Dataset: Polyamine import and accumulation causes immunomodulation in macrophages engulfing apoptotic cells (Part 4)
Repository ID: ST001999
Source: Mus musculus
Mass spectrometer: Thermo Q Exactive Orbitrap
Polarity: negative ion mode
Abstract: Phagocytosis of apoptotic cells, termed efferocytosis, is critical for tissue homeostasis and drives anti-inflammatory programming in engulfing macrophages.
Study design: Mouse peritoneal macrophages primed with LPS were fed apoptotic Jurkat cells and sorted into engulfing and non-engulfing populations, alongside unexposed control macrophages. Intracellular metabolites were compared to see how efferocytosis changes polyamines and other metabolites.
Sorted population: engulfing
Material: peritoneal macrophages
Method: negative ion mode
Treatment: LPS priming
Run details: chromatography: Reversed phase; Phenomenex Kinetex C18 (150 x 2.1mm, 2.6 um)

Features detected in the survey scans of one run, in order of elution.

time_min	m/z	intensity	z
0.76	695.963	3.1e4	-
0.76	210.007	1.3e5	-
0.76	806.987	9.7e4	-
0.76	635.972	5.3e4	-
0.76	717.974	5.1e4	-
0.76	729.955	3.6e4	-
0.76	758.978	3.4e4	-
0.76	726.941	3.4e4	-
0.76	145.097	3.3e4	-
0.76	822.961	3.2e4	-
0.76	277.987	2.7e4	-
0.76	833.970	2.3e4	-
0.76	573.945	1.9e4	-
0.76	595.472	1.8e4	-
0.77	821.002	5.3e4	-
0.77	457.018	4.7e4	-
0.77	737.950	3.7e4	-
0.77	684.966	3.2e4	-
0.77	677.952	3.0e4	-
0.77	573.966	3.0e4	-
0.77	655.945	2.7e4	-
0.77	389.988	2.5e4	-
0.77	505.960	2.5e4	-
0.77	223.010	2.4e4	-
0.77	722.948	2.4e4	-
0.77	595.951	2.0e4	-
0.77	874.974	8.1e4	-
0.77	751.968	4.2e4	-
0.77	567.985	3.9e4	-
0.77	553.993	2.9e4	-
0.77	876.933	2.5e4	-
0.78	628.965	1.5e5	-
0.78	567.006	1.2e5	-
0.78	792.971	9.5e4	-
0.78	669.966	5.0e4	-
0.78	662.958	4.8e4	-
0.78	587.962	4.5e4	-
0.78	784.983	3.8e4	-
0.78	471.990	2.9e4	-
0.78	814.980	2.7e4	-
